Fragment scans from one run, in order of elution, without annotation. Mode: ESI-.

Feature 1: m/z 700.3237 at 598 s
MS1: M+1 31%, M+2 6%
[
	126.9048 : 79%
	312.2914 : 65%
	313.2945 : 13%
	456.2682 : 5%
	476.2750 : 7%
	496.2796 : 11%
	497.2898 : 4%
	516.2885 : 6%
	641.5723 : 100%
	642.5734 : 30%
]

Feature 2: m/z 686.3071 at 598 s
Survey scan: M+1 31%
[
	126.9054 : 100%
	312.2929 : 31%
	313.2917 : 13%
	324.2579 : 14%
	395.3337 : 10%
	476.2773 : 11%
	516.2781 : 11%
	641.5731 : 59%
	642.5712 : 23%
]

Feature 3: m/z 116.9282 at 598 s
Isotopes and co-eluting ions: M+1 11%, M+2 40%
[
	116.9273 : 100%
]

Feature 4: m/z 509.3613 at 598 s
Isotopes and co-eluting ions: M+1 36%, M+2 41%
[
	126.9055 : 100%
	434.2631 : 51%
]

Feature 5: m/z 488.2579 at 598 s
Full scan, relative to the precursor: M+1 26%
[
	126.9041 : 100%
	468.2509 : 20%
]

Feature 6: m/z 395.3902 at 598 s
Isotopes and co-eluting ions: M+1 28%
[
	395.3896 : 100%
]

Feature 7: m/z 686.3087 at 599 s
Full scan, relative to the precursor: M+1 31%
[
	126.9049 : 92%
	216.9883 : 15%
	312.2903 : 81%
	476.2773 : 21%
	496.2777 : 22%
	540.2704 : 14%
	641.5719 : 100%
	642.5776 : 46%
]

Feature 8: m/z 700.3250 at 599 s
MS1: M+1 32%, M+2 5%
[
	126.9053 : 83%
	312.2907 : 100%
	313.2945 : 16%
	456.2677 : 11%
	476.2781 : 11%
	477.2802 : 7%
	496.2824 : 14%
	516.2896 : 11%
	641.5741 : 92%
	642.5776 : 28%
]

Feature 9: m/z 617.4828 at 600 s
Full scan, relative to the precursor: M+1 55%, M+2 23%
[
	126.9055 : 100%
	283.2639 : 24%
	363.1841 : 65%
	364.1871 : 14%
	531.3717 : 66%
	532.3763 : 30%
	601.4528 : 66%
	602.4544 : 38%
	603.4520 : 21%
	617.4804 : 33%
]

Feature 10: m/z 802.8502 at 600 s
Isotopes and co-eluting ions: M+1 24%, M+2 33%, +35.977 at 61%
[
	126.9050 : 100%
	288.7787 : 3%
]

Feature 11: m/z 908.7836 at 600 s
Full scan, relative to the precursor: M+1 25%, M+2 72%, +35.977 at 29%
[
	126.9051 : 100%
	288.7790 : 5%
]

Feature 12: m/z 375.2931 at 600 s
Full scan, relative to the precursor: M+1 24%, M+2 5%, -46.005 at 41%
[
	281.1569 : 100%
]

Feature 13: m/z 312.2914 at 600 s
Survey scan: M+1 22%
[
	126.9043 : 100%
]

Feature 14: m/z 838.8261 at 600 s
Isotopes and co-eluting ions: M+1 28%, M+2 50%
[
	126.9051 : 100%
	196.8431 : 4%
	198.8395 : 2%
	288.7784 : 4%
]

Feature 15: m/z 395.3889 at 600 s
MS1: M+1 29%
[
	395.3898 : 100%
]

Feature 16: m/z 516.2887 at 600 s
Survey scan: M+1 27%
[
	126.9047 : 97%
	473.3865 : 100%
]

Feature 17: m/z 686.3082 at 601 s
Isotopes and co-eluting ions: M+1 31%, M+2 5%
[
	126.9055 : 99%
	264.9872 : 21%
	312.2876 : 80%
	313.2963 : 22%
	458.2837 : 13%
	496.2777 : 20%
	497.2805 : 18%
	516.3015 : 13%
	641.5756 : 100%
	642.5776 : 19%
]

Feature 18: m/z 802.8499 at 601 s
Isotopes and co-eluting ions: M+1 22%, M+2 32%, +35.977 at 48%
[
	126.9050 : 100%
	288.7782 : 4%
]

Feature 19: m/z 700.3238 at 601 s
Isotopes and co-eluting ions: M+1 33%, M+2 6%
[
	126.9053 : 59%
	312.2910 : 100%
	313.2947 : 16%
	456.2694 : 8%
	476.2723 : 13%
	496.2804 : 12%
	497.2828 : 4%
	516.2859 : 11%
	641.5721 : 77%
	642.5764 : 23%
]

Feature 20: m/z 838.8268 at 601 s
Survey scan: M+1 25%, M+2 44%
[
	126.9051 : 100%
	196.8428 : 4%
	198.8390 : 3%
	288.7786 : 3%
]

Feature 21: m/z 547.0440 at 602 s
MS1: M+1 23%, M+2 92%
[
	126.9057 : 100%
]

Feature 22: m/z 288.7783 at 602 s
[
	126.9055 : 100%
	288.7781 : 8%
]

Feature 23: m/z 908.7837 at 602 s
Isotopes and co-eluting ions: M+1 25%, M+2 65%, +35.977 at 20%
[
	126.9051 : 100%
	288.7783 : 3%
]

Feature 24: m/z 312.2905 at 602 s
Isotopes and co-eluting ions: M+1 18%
[
	312.1673 : 100%
]

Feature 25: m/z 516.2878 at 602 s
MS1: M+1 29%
[
	126.9029 : 100%
	188.0140 : 72%
]

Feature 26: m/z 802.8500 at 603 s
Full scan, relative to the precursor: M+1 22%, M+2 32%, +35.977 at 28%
[
	126.9051 : 100%
	288.7781 : 4%
]

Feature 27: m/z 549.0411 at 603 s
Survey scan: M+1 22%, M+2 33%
[
	126.9058 : 100%
	483.3192 : 29%
	487.3643 : 29%
	533.3424 : 32%
]

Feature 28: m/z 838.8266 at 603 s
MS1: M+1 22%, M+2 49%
[
	126.9051 : 100%
	196.8431 : 4%
	198.8404 : 3%
	288.7797 : 4%
]

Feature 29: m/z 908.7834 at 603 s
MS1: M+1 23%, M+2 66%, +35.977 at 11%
[
	126.9050 : 100%
	288.7788 : 3%
]

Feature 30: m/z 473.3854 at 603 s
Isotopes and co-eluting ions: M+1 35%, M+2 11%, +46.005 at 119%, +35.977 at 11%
[
	219.0869 : 23%
	473.3836 : 100%
]

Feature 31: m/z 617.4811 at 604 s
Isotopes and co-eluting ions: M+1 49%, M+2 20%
[
	126.9050 : 100%
	363.1859 : 30%
	364.1837 : 5%
	531.3709 : 36%
	532.3769 : 12%
	533.3663 : 4%
	601.4507 : 30%
	602.4493 : 8%
	602.4592 : 9%
	617.4849 : 12%
]

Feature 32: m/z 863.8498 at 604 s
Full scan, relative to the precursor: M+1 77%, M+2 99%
[
	126.9051 : 100%
	188.9056 : 5%
	288.7796 : 3%
]

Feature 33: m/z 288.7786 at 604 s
[
	126.9050 : 100%
	241.0598 : 6%
	288.7748 : 5%
]

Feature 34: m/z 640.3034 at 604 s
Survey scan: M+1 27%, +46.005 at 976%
[
	126.9047 : 100%
	161.1010 : 12%
	496.2798 : 5%
]

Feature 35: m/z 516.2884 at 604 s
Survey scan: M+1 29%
[
	126.9037 : 100%
	473.3872 : 100%
]

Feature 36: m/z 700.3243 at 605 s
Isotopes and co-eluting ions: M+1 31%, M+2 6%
[
	126.9050 : 23%
	312.2913 : 100%
	313.2942 : 21%
	456.2699 : 9%
	476.2765 : 15%
	496.2800 : 17%
	516.2887 : 15%
	517.2925 : 5%
	641.5725 : 38%
	642.5749 : 12%
]

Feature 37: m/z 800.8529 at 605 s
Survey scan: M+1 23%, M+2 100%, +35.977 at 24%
[
	126.9051 : 100%
	288.7790 : 3%
]

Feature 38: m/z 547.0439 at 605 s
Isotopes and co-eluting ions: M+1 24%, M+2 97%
[
	126.9053 : 100%
]

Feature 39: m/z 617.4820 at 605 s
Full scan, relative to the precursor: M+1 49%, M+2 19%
[
	126.9048 : 100%
	363.1862 : 49%
	364.1880 : 12%
	531.3739 : 32%
	532.3716 : 13%
	533.3775 : 4%
	601.4525 : 31%
	602.4482 : 18%
	603.4478 : 3%
	617.4844 : 14%
]

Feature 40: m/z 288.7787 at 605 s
[
	126.9048 : 100%
	241.2172 : 8%
	288.7770 : 25%
]

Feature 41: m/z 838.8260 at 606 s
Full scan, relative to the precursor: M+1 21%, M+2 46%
[
	126.9051 : 100%
	196.8437 : 5%
	198.8392 : 2%
	288.7787 : 3%
]

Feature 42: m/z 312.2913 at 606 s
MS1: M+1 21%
[
	126.9041 : 100%
	274.8811 : 58%
]

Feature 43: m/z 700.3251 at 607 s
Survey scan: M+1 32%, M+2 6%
[
	126.9054 : 30%
	312.2907 : 100%
	313.2946 : 18%
	456.2677 : 8%
	476.2762 : 14%
	477.2765 : 6%
	496.2832 : 8%
	516.2874 : 11%
	641.5728 : 68%
	642.5785 : 10%
]

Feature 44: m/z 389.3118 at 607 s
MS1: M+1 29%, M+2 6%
[
	329.2877 : 100%
]

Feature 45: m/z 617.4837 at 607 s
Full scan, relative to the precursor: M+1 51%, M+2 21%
[
	126.9047 : 100%
	363.1858 : 87%
	364.1873 : 27%
	365.1809 : 8%
	531.3702 : 74%
	532.3783 : 28%
	601.4486 : 58%
	602.4517 : 53%
	603.4554 : 20%
	617.4819 : 60%
]

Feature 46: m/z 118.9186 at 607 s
[
	102.9244 : 77%
	118.9187 : 100%
]

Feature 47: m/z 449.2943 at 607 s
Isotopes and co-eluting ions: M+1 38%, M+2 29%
[
	363.1832 : 100%
	363.3523 : 13%
	364.1844 : 22%
	365.1850 : 24%
	433.2603 : 69%
	434.2592 : 13%
	434.2718 : 15%
	435.2571 : 20%
]

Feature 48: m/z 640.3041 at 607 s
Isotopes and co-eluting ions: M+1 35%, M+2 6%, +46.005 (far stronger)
[
	126.9048 : 100%
	161.1008 : 23%
	162.1013 : 13%
	172.9086 : 7%
	312.2923 : 6%
	313.2857 : 9%
]

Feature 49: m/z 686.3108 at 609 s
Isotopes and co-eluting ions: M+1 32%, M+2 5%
[
	126.9050 : 100%
	312.2784 : 10%
	312.2915 : 59%
	313.2975 : 17%
	391.0033 : 9%
	436.2660 : 8%
	496.2828 : 11%
	625.5611 : 8%
	641.5759 : 63%
	642.5774 : 26%
]

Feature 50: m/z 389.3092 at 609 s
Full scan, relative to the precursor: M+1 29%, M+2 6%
[
	329.2873 : 100%
	330.2889 : 26%
]

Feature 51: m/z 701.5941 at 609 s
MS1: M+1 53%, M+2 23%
[
	126.9054 : 54%
	312.2921 : 96%
	313.2941 : 25%
	456.2683 : 11%
	476.2748 : 15%
	496.2827 : 10%
	516.2866 : 8%
	641.5737 : 100%
	642.5772 : 50%
	643.5757 : 14%
]

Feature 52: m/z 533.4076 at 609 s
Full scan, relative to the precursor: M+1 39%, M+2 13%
[
	126.9059 : 3%
	473.3854 : 100%
	474.3885 : 34%
	475.3891 : 8%
]

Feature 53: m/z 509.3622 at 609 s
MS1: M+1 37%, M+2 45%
[
	126.9051 : 100%
	363.1797 : 41%
]

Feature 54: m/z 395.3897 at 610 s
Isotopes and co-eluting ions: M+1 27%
[
	395.3906 : 100%
]

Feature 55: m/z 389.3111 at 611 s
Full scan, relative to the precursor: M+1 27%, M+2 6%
[
	329.2887 : 100%
	369.1530 : 24%
]

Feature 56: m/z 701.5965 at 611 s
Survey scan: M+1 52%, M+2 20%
[
	126.9052 : 41%
	312.2920 : 53%
	313.2950 : 17%
	456.2644 : 5%
	476.2728 : 8%
	496.2824 : 7%
	516.2903 : 4%
	641.5727 : 100%
	642.5770 : 42%
	643.5755 : 12%
]

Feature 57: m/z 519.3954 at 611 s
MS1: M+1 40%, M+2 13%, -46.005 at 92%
[
	473.3854 : 100%
	474.3861 : 32%
	475.3807 : 13%
]

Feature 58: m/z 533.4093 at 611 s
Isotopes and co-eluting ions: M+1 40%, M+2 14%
[
	126.9047 : 3%
	473.3855 : 100%
	474.3886 : 43%
	475.3832 : 6%
]

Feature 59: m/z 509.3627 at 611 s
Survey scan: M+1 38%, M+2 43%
[
	126.9031 : 91%
	227.2020 : 100%
]

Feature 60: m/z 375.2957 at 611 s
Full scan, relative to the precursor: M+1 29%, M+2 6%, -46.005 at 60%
[
	329.2903 : 100%
]

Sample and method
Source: Asparagopsis taxiformis
Instrument: Bruker timsTOF
Preparation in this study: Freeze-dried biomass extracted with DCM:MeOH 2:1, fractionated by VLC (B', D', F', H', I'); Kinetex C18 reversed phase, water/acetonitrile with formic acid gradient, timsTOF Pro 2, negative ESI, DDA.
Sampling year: 2022
Material: gametophyte thalli
Time: Summer
This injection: fractiontype: B'; site: Bat galim
Dataset: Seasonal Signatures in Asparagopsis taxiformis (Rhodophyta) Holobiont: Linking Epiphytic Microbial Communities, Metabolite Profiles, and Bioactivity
